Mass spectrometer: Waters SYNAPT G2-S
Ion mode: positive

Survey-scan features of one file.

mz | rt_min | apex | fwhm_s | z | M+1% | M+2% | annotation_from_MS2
801.515 | 9.90 | 3.6e3 | 60 | - | - | - |
781.993 | 9.90 | 3.1e3 | 26 | - | - | - |
732.551 | 9.96 | 1.4e4 | 17 | 1 | 44 | - |
811.523 | 9.96 | 5.6e3 | 33 | - | - | - |
839.540 | 9.96 | 5.4e3 | 56 | - | - | - |
746.463 | 9.96 | 5.3e3 | 37 | - | - | - |
751.486 | 9.96 | 3.9e3 | 103 | - | - | - |
802.110 | 9.96 | 3.7e3 | 21 | - | - | - |
715.451 | 9.96 | 3.3e3 | 55 | - | - | - |
808.008 | 9.96 | 3.2e3 | 21 | - | - | - |
810.715 | 9.96 | 2.9e3 | 43 | - | - | - |
737.669 | 9.96 | 2.8e3 | 62 | - | - | - |
794.562 | 9.96 | 2.7e3 | 21 | - | - | - |
745.284 | 9.96 | 2.4e3 | 50 | - | - | - |
784.582 | 10.04 | 5.7e4 | 26 | 1 | 45 | - |
848.536 | 10.04 | 9.8e3 | 16 | - | - | - |
846.533 | 10.04 | 3.9e3 | 71 | - | - | - |
762.587 | 10.04 | 2.9e3 | 42 | - | - | - |
837.556 | 10.04 | 2.2e3 | 38 | - | - | - |
758.568 | 10.10 | 4.9e5 | 29 | 1 | 43 | 11 | PC 34:2, C42H80NO8P [M+H]+
781.050 | 10.10 | 9.3e3 | 33 | - | - | - |
774.506 | 10.10 | 4.6e3 | 64 | - | - | - |
779.512 | 10.10 | 3.8e3 | 50 | - | - | - |
825.537 | 10.16 | 6.1e3 | 29 | - | - | - |
788.497 | 10.16 | 4.6e3 | 63 | - | - | - |
784.494 | 10.16 | 4.2e3 | 85 | - | - | - |
727.475 | 10.16 | 3.7e3 | 29 | - | - | - |
821.029 | 10.16 | 2.6e3 | 50 | - | - | - |
780.549 | 10.24 | 8.1e5 | 17 | 1 | 43 | - |
796.523 | 10.24 | 1.7e5 | 17 | 1 | 41 | 18 |
721.475 | 10.24 | 1.8e4 | 29 | 1 | 49 | - |
737.450 | 10.24 | 5.7e3 | 29 | - | - | - |
703.573 | 10.30 | 6.3e3 | 38 | 1 | 50 | - |
804.530 | 10.30 | 5.0e3 | 43 | 1 | 64 | - |
823.548 | 10.30 | 4.1e3 | 65 | - | - | - |
782.504 | 10.30 | 2.9e3 | 33 | - | - | - |
777.312 | 10.30 | 2.4e3 | 45 | - | - | - |
775.518 | 10.30 | 2.3e3 | 33 | - | - | - |
747.983 | 10.30 | 2.3e3 | 38 | - | - | - |
756.483 | 10.39 | 6.6e3 | 38 | 1 | 52 | - |
693.442 | 10.39 | 5.1e3 | 50 | - | - | - |
807.513 | 10.39 | 4.7e3 | 81 | - | - | - |
729.467 | 10.39 | 4.1e3 | 21 | - | - | - |
718.609 | 10.39 | 4.0e3 | 26 | - | - | - |
779.488 | 10.39 | 3.4e3 | 50 | - | - | - |
842.536 | 10.39 | 3.3e3 | 50 | - | - | - |
787.511 | 10.39 | 3.2e3 | 26 | - | - | - |
698.448 | 10.39 | 3.0e3 | 24 | - | - | - |
759.498 | 10.39 | 2.8e3 | 34 | - | - | - |
799.015 | 10.39 | 2.7e3 | 38 | - | - | - |
750.305 | 10.39 | 2.6e3 | 51 | - | - | - |
739.279 | 10.39 | 2.4e3 | 55 | - | - | - |
773.678 | 10.39 | 2.3e3 | 26 | - | - | - |
821.517 | 10.39 | 2.3e3 | 46 | - | - | - |
782.899 | 10.39 | 2.2e3 | 46 | - | - | - |
848.539 | 10.45 | 9.5e3 | 29 | 1 | 67 | - |
760.483 | 10.45 | 4.0e3 | 62 | - | - | - |
803.522 | 10.45 | 3.4e3 | 43 | - | - | - |
772.295 | 10.45 | 3.3e3 | 21 | - | - | - |
719.448 | 10.45 | 2.7e3 | 33 | - | - | - |
746.285 | 10.45 | 2.2e3 | 34 | - | - | - |
805.503 | 10.45 | 2.2e3 | 46 | - | - | - |
759.271 | 10.45 | 2.1e3 | 34 | - | - | - |
791.510 | 10.53 | 6.2e3 | 26 | - | - | - |
755.486 | 10.53 | 4.2e3 | 25 | - | - | - |
835.541 | 10.53 | 4.2e3 | 62 | - | - | - |
794.496 | 10.53 | 3.7e3 | 46 | - | - | - |
800.525 | 10.53 | 3.5e3 | 43 | - | - | - |
833.529 | 10.53 | 3.4e3 | 46 | - | - | - |
718.463 | 10.53 | 3.4e3 | 50 | - | - | - |
725.460 | 10.53 | 3.4e3 | 67 | - | - | - |
726.460 | 10.53 | 3.2e3 | 78 | - | - | - |
731.475 | 10.53 | 3.2e3 | 29 | - | - | - |
732.470 | 10.53 | 3.1e3 | 70 | - | - | - |
843.530 | 10.53 | 3.1e3 | 29 | - | - | - |
838.551 | 10.53 | 2.9e3 | 108 | 2 | 58 | - |
768.270 | 10.53 | 2.8e3 | 46 | - | - | - |
806.523 | 10.53 | 2.7e3 | 38 | - | - | - |
771.305 | 10.53 | 2.6e3 | 34 | - | - | - |
717.467 | 10.53 | 2.4e3 | 50 | - | - | - |
721.446 | 10.53 | 2.4e3 | 29 | - | - | - |
764.280 | 10.53 | 2.3e3 | 26 | - | - | - |
791.715 | 10.53 | 2.3e3 | 46 | - | - | - |
761.683 | 10.53 | 2.2e3 | 21 | - | - | - |
810.026 | 10.53 | 2.2e3 | 33 | - | - | - |
791.095 | 10.53 | 2.1e3 | 53 | - | - | - |
796.999 | 10.53 | 1.9e3 | 29 | - | - | - |
813.320 | 10.53 | 1.9e3 | 41 | - | - | - |
822.522 | 10.59 | 5.0e3 | 33 | 1 | 54 | - |
810.521 | 10.59 | 4.3e3 | 50 | - | - | - |
711.509 | 10.59 | 4.1e3 | 29 | 1 | 47 | - |
759.484 | 10.59 | 3.8e3 | 58 | 2 | 54 | - |
687.437 | 10.59 | 3.6e3 | 26 | - | - | - |
717.453 | 10.59 | 3.3e3 | 16 | - | - | - |
830.543 | 10.59 | 3.3e3 | 24 | - | - | - |
686.438 | 10.59 | 3.0e3 | 34 | - | - | - |
757.478 | 10.59 | 2.9e3 | 75 | - | - | - |
765.478 | 10.59 | 2.7e3 | 46 | - | - | - |
737.271 | 10.59 | 2.3e3 | 38 | - | - | - |
743.983 | 10.59 | 2.3e3 | 53 | - | - | - |
